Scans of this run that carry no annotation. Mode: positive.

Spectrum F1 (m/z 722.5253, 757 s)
554.3727 52
525.3525 71
505.3375 50
496.3302 75
467.8113 51
467.3103 91
447.2924 66
438.2898 100
409.2671 87
380.2462 72

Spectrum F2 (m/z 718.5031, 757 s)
525.3513 73
496.3306 92
467.8124 47
467.3105 100
447.2935 68
438.2873 91
409.2670 86
389.2512 54
380.2465 72
117.0918 48

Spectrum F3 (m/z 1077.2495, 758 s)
1077.2483 100
911.6337 3
853.5812 2
795.5362 3
737.5013 3
679.4694 3
621.4139 3
447.2866 2
175.1340 2
117.0932 2

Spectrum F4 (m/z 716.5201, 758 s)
525.3524 62
505.3338 47
496.8297 47
496.3288 64
467.3090 75
438.7895 44
438.2857 76
409.2668 100
389.2502 55
380.2425 53

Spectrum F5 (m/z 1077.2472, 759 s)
1077.2501 100
969.6678 2
911.6221 2
853.5836 2
795.5367 2
737.4965 2
679.4464 2
621.4146 3
157.1208 2
117.0919 3

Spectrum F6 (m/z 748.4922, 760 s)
726.5021 20
726.1650 37
725.8317 47
725.4953 47
694.4515 20
693.4471 93
570.4578 21
569.4554 78
547.4726 45
146.9820 100

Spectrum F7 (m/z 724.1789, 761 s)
679.4610 63
621.4182 65
525.3508 64
505.3329 65
496.3293 85
467.3083 90
447.2942 68
438.2883 100
409.2686 81
184.0741 76

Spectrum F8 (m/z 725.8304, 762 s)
725.8306 100
679.4623 1
525.3507 1
496.3303 2
467.3094 2
447.2935 1
438.2885 2
409.2660 2
380.2469 1
184.0738 16

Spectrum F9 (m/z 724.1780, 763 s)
679.4603 68
621.4196 51
525.3511 73
505.3359 52
496.3307 79
467.3092 82
447.2932 61
438.2876 100
409.2675 65
389.2531 50

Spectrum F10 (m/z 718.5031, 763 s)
554.3730 47
525.3504 73
496.3304 76
467.8118 47
467.3093 91
447.2935 60
438.2875 100
409.2680 86
389.2530 45
380.2459 65

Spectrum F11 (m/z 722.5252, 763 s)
679.4604 60
621.4199 51
525.3513 71
496.3301 77
467.3094 100
447.2950 68
438.7901 54
438.2879 92
409.2671 84
380.2468 62

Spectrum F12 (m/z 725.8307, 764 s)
725.8307 100
679.4607 1
525.3505 1
496.3309 2
467.3093 2
447.2932 1
438.2884 2
409.2683 1
380.2470 1
184.0738 13

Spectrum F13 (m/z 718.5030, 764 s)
554.3714 44
525.3505 63
496.3292 75
467.3097 82
447.2931 54
438.7909 48
438.2873 100
409.2679 79
389.2514 45
380.2468 61

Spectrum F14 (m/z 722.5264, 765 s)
679.4596 61
525.3501 64
496.8334 52
496.3304 95
467.8107 57
467.3089 100
447.2927 59
438.2877 95
409.2663 86
380.2467 64

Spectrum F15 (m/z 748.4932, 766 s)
745.5141 25
745.1757 28
726.4985 28
726.1647 50
725.8294 67
725.4941 59
693.4464 91
569.4542 94
547.4717 50
146.9821 100

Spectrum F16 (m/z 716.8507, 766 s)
525.3500 47
496.3296 71
467.8101 40
467.3094 88
447.2930 49
438.7899 38
438.2877 100
409.2669 86
389.2514 42
380.2458 62

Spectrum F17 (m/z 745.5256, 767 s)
737.5043 4
726.8284 8
726.4988 26
726.1652 74
725.8274 100
725.4969 86
463.2843 11
409.2679 4
355.2295 9
184.0745 8

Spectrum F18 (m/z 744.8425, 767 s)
744.8427 100
726.8369 8
726.5086 20
726.1650 65
725.8270 84
725.4947 71
463.2835 9
447.2905 7
355.2224 9
184.0733 11

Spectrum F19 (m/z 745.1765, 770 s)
745.1757 100
737.4998 3
726.8322 4
726.4946 10
726.1637 22
725.8286 29
725.4974 33
496.3290 4
438.2893 4
409.2654 4

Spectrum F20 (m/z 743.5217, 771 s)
726.4962 20
726.1663 51
725.8294 84
725.4968 100
621.4229 11
505.3361 12
496.3202 14
467.3028 17
438.2860 17
184.0732 32

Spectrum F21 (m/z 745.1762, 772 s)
745.1779 100
726.4984 4
726.1628 11
725.8302 19
725.4957 18
496.3282 3
467.3093 4
438.2864 3
409.2679 2
184.0726 4

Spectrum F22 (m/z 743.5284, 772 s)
726.4971 21
726.1628 58
725.8309 100
725.4962 97
525.3488 18
496.3315 18
467.3098 23
438.2878 35
409.2680 17
184.0736 36

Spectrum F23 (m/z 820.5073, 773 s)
754.5240 11
753.5218 48
752.5171 100
725.4985 5
694.4480 14
693.4455 45
570.4565 11
569.4508 26
547.4706 13
146.9817 27

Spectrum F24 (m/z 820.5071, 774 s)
754.5264 11
753.5242 44
752.5211 100
694.4476 16
693.4449 37
570.4567 10
569.4516 31
548.4769 5
547.4705 13
146.9819 37

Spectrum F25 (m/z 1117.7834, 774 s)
754.5249 13
753.5223 43
752.5208 100
694.4494 11
693.4454 25
570.4530 4
569.4536 15
547.4731 5
146.9813 11

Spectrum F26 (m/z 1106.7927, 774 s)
754.5259 9
753.5242 48
752.5182 89
731.5427 20
730.5373 53
694.4514 10
693.4442 24
569.4551 13
184.0737 100
146.9822 15

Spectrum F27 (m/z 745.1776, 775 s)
745.1765 100
726.1630 3
725.8302 4
725.4944 4
496.3296 3
467.3107 3
438.2878 3
409.2670 3
380.2439 2
184.0740 2

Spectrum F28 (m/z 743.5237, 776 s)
726.1656 43
725.8292 77
725.4955 66
679.4619 43
525.3484 53
496.3294 74
467.3087 68
438.2876 70
409.2673 56
184.0743 100

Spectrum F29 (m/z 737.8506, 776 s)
554.3683 45
525.3518 49
496.3291 70
467.3081 66
447.2938 54
438.7875 41
438.2878 100
409.2683 71
389.2504 46
380.2485 51

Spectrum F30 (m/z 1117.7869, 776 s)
754.5272 11
753.5232 45
752.5209 100
694.4546 8
693.4473 25
570.4546 4
569.4546 14
547.4711 5
146.9818 13

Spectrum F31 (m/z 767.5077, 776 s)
763.8475 5
746.5145 6
746.1813 15
745.8480 34
745.5096 74
745.1763 100
744.8416 86
725.8267 12
725.4828 7
709.4113 7

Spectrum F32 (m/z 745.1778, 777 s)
745.1776 100
725.8282 2
679.4589 2
554.3721 2
525.3503 2
496.3289 3
467.3090 2
438.2890 2
409.2685 2
380.2456 2

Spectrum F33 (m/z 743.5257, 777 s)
737.5035 59
554.3697 59
525.3530 82
496.3279 77
467.3094 84
447.2926 55
438.2868 100
409.2680 67
380.2458 52
184.0744 81

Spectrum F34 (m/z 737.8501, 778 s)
554.3710 70
525.3512 70
496.8303 50
496.3296 68
467.8102 55
467.3087 100
438.2850 96
409.2682 89
380.2448 52
184.0737 66

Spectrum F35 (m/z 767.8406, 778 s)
746.5131 6
746.1806 17
745.8475 36
745.5111 78
745.1776 100
744.8404 92
725.8301 5
710.4249 5
709.4122 7
162.9562 5

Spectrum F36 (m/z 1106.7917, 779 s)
754.5275 14
753.5229 43
752.5187 97
731.5397 25
730.5364 59
694.4484 12
693.4462 31
569.4525 11
184.0737 100
146.9811 19

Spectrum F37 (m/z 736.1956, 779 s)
525.3513 15
496.3295 21
467.3086 26
447.2934 15
438.2885 28
409.2682 19
380.2455 17
186.0796 13
185.0768 32
184.0735 100

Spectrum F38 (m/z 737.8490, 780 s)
554.3702 53
525.3500 62
496.3302 78
467.8106 42
467.3076 93
447.2924 55
438.7904 57
438.2882 100
409.2664 85
380.2443 57

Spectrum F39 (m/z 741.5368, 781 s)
737.5002 50
525.3508 66
496.8299 58
496.3283 76
467.8102 65
467.3099 92
447.2923 55
438.2869 100
409.2664 90
380.2459 56

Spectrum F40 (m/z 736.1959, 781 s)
554.3723 17
525.3498 19
496.3282 27
467.3081 29
438.7901 15
438.2878 34
409.2676 27
380.2448 19
185.0766 28
184.0736 100

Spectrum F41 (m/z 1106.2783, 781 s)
1106.2710 65
754.5289 10
753.5245 40
752.5187 88
731.5410 24
730.5367 54
693.4459 24
569.4532 10
184.0731 100
146.9808 11

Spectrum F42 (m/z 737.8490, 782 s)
554.3698 51
525.3502 63
496.8319 46
496.3303 77
467.8089 43
467.3078 100
447.2926 49
438.2877 96
409.2669 88
380.2453 51

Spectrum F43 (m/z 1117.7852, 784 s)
754.5241 11
753.5225 42
752.5197 100
694.4490 10
693.4465 26
570.4576 5
569.4525 15
547.4694 5
146.9817 13

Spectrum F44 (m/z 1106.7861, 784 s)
1106.7715 38
753.5228 39
752.5197 100
731.5409 26
730.5375 57
694.4490 10
693.4448 25
569.4536 15
184.0736 98
146.9817 14

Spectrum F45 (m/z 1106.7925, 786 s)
754.5245 10
753.5236 40
752.5197 91
731.5411 26
730.5381 62
694.4496 10
693.4456 26
569.4554 14
184.0738 100
146.9821 11

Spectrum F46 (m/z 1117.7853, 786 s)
754.5251 12
753.5229 45
752.5192 100
694.4495 11
693.4473 27
570.4576 5
569.4531 15
547.4713 5
146.9816 14

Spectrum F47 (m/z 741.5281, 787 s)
730.5378 20
693.4465 15
569.4564 15
496.3289 11
467.3076 13
438.7901 10
438.2860 13
409.2663 10
184.0738 100
146.9823 18

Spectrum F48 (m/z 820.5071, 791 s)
753.5243 44
752.5194 100
694.4476 21
693.4454 44
569.4531 33
548.4764 17
547.4730 57
476.3152 19
184.0739 12
146.9821 30

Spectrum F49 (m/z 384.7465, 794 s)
330.2038 13
329.2003 67
312.1935 16
311.1898 100
293.1795 19
216.9793 5
184.0741 8
163.0160 16
124.9995 11
86.0973 8

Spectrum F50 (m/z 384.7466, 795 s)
330.2032 15
329.1999 71
312.1927 19
311.1890 100
293.1781 20
216.9784 5
184.0733 10
163.0150 20
124.9996 15
86.0972 9

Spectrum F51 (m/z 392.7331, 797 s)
328.1631 20
327.1615 100
325.1470 32
309.1498 22
307.1362 41
256.0032 16
184.0730 19
163.0165 35
125.0001 26
86.0964 18

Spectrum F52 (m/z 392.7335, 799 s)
328.1633 14
327.1624 100
325.1481 24
309.1495 21
307.1356 30
305.1216 12
256.0045 21
184.0724 16
163.0152 33
124.9982 27

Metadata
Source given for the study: food metagenome
MS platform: maXis
Sample: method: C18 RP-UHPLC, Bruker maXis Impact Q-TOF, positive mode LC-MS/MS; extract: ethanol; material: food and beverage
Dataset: Global Foodomics dataset 3500
